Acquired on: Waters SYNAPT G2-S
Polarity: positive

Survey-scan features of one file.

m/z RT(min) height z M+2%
247.169 6.88 1.2e3 - -
175.148 6.88 1.1e3 - -
414.268 6.88 8.3e2 - -
227.180 6.88 8.1e2 - -
307.188 6.88 6.2e2 - -
243.210 6.88 4.9e2 - -
303.194 6.96 2.1e3 - -
300.159 6.96 1.9e3 - -
437.213 6.96 1.9e3 - -
144.991 6.96 1.8e3 - -
509.234 6.96 1.7e3 - -
263.163 6.96 1.5e3 - -
501.206 6.96 1.5e3 - -
393.222 6.96 1.5e3 - -
323.182 6.96 1.5e3 - -
309.204 6.96 1.5e3 - -
207.174 6.96 1.4e3 - -
409.218 6.96 1.4e3 - -
539.278 6.96 1.1e3 - -
347.182 6.96 1.1e3 - -
469.238 6.96 9.9e2 - -
375.175 6.96 9.4e2 - -
529.202 6.96 6.9e2 - -
137.096 6.96 5.6e2 - -
391.207 7.02 2.0e3 - -
339.267 7.02 1.6e3 - -
337.198 7.02 5.7e2 - -
227.125 7.02 5.1e2 - -
213.163 7.10 1.9e3 - -
487.250 7.10 7.1e2 - -
429.242 7.10 7.1e2 - -
191.144 7.10 4.6e2 - -
217.121 7.16 1.8e3 - -
537.263 7.16 8.1e2 - -
441.205 7.21 1.6e3 - -
494.281 7.21 7.8e2 - -
190.932 7.21 4.8e2 - -
535.247 7.29 1.3e3 - -
337.235 7.29 6.7e2 - -
349.200 7.29 3.2e2 - -
301.074 7.35 2.1e3 - -
523.285 7.35 1.1e3 - -
343.171 7.35 7.0e2 - -
102.954 7.35 5.6e2 - -
285.146 7.35 4.1e2 - -
371.163 7.43 7.7e2 - -
635.374 7.43 3.9e2 - -
161.096 7.43 2.8e2 - -
156.891 7.43 1.8e2 - -
203.179 7.49 1.1e3 - -
281.185 7.49 9.8e2 - -
203.107 7.49 9.7e2 - -
166.097 7.49 1.6e2 - -
193.122 7.57 1.3e3 - -
184.886 7.57 5.9e2 - -
137.964 7.57 4.2e2 - -
507.252 7.57 3.2e2 - -
255.157 7.57 3.2e2 - -
493.275 7.62 1.9e3 - -
149.023 7.62 1.3e3 - -
537.299 7.62 1.2e3 - -
405.224 7.62 8.0e2 - -
138.055 7.62 3.1e2 - -
189.091 7.62 2.7e2 - -
295.225 7.62 2.0e2 - -
449.250 7.68 1.7e3 - -
279.157 7.68 3.2e2 - -
221.150 7.68 3.0e2 - -
108.961 7.68 2.4e2 - -
262.111 7.68 1.7e2 - -
171.120 7.82 3.1e2 - -
577.243 7.82 2.7e2 - -
347.219 7.82 1.8e2 - -
350.253 7.90 1.6e3 1 19
228.268 7.90 1.2e3 - -
336.251 7.90 6.4e2 - -
334.235 7.90 4.6e2 - -
148.112 7.90 3.0e2 - -
217.884 7.90 2.0e2 - -
259.167 7.95 1.1e3 - -
300.325 7.95 1.0e3 - -
140.994 7.95 5.8e2 - -
215.889 7.95 5.0e2 - -
293.171 7.95 4.7e2 - -
357.202 7.95 3.6e2 - -
174.089 7.95 3.2e2 - -
116.961 7.95 2.9e2 - -
134.067 8.03 2.1e2 - -
162.965 8.03 1.8e2 - -
121.039 8.03 1.6e2 - -
337.235 8.09 2.1e3 - -
270.315 8.09 4.1e2 - -
119.957 8.09 3.0e2 - -
239.086 8.09 2.9e2 - -
307.188 8.15 7.4e2 - -
186.184 8.15 4.5e2 - -
116.972 8.15 3.7e2 - -
112.967 8.15 3.4e2 - -
289.126 8.15 2.4e2 - -
140.962 8.15 2.4e2 - -
146.981 8.15 2.2e2 - -
284.293 8.15 1.8e2 - -
318.121 8.15 1.5e2 - -
143.981 8.22 4.0e2 - -
268.298 8.22 3.1e2 - -
104.954 8.22 2.4e2 - -
118.968 8.22 2.0e2 - -
311.126 8.22 1.9e2 - -
256.298 8.28 6.2e2 - -
533.221 8.28 2.6e2 - -
221.160 8.28 2.3e2 - -
261.181 8.28 2.2e2 - -
321.239 8.28 2.0e2 - -
145.955 8.36 3.7e2 - -
130.065 8.36 2.5e2 - -
301.162 8.36 2.0e2 - -
325.198 8.42 7.1e2 - -
385.176 8.42 6.3e2 - -
299.219 8.42 5.2e2 - -
235.205 8.42 4.8e2 - -
249.182 8.42 4.7e2 - -
101.957 8.42 3.5e2 - -
243.118 8.42 3.0e2 - -
142.990 8.42 2.8e2 - -
337.176 8.42 2.3e2 - -
223.167 8.42 1.8e2 - -
436.344 8.49 7.9e2 - -
230.143 8.49 3.5e2 - -
175.133 8.49 3.0e2 - -
332.095 8.49 2.9e2 - -
128.957 8.49 2.4e2 - -
120.081 8.49 2.1e2 - -
327.103 8.49 1.5e2 - -
100.510 8.55 1.0e3 - -
165.991 8.55 8.6e2 - -
143.959 8.55 7.2e2 - -
243.884 8.55 7.1e2 - -
101.965 8.55 4.5e2 - -
118.975 8.55 2.2e2 - -
401.149 8.55 1.9e2 - -
211.169 8.55 1.7e2 - -
101.510 8.55 1.6e2 - -
263.198 8.61 1.4e3 - -
318.240 8.61 1.2e3 - -
249.185 8.61 1.2e3 - -
117.960 8.61 1.1e3 - -
235.168 8.61 1.0e3 - -
161.095 8.61 6.1e2 - -
138.980 8.61 3.6e2 - -
125.971 8.61 3.1e2 - -
243.121 8.61 3.1e2 - -
100.014 8.61 2.9e2 - -
138.972 8.61 2.8e2 - -
665.294 8.61 2.2e2 - -
140.976 8.61 2.1e2 - -
102.954 8.69 7.8e2 - -
293.207 8.69 5.9e2 - -
167.986 8.69 4.8e2 - -
142.985 8.69 3.9e2 - -
315.190 8.69 2.7e2 - -
108.068 8.69 2.1e2 - -
335.218 8.74 2.0e3 - -
163.075 8.74 1.0e3 - -
105.034 8.74 8.0e2 - -
379.245 8.74 4.8e2 - -
133.975 8.74 4.4e2 - -
383.309 8.74 4.4e2 - -
218.108 8.74 2.9e2 - -
125.965 8.74 1.9e2 - -
377.208 8.82 1.6e3 - -
269.209 8.82 1.2e3 - -
126.960 8.82 1.1e3 - -
219.174 8.82 7.0e2 - -
399.249 8.82 5.9e2 - -
329.209 8.82 3.9e2 - -
140.991 8.82 3.7e2 - -
524.363 8.82 1.6e2 - -
277.214 8.88 1.4e3 - -
193.132 8.88 3.2e2 - -
595.347 8.96 8.8e2 - -
134.070 8.96 3.0e2 - -
119.087 8.96 2.7e2 - -
279.231 8.96 1.7e2 - -
279.192 9.02 4.5e2 - -
319.223 9.02 4.2e2 - -
245.880 9.02 2.9e2 - -
133.064 9.08 1.3e3 - -
156.042 9.08 8.0e2 - -
174.090 9.15 4.7e2 - -
343.222 9.15 3.8e2 - -
550.428 9.21 1.6e3 1 -
291.229 9.21 1.3e3 - -
265.252 9.21 7.8e2 - -
120.081 9.21 2.8e2 - -
229.155 9.21 2.1e2 - -
135.118 9.21 1.9e2 - -
321.239 9.29 9.6e2 - -
185.114 9.29 9.3e2 - -
284.814 9.29 5.5e2 - -
247.242 9.29 3.8e2 - -
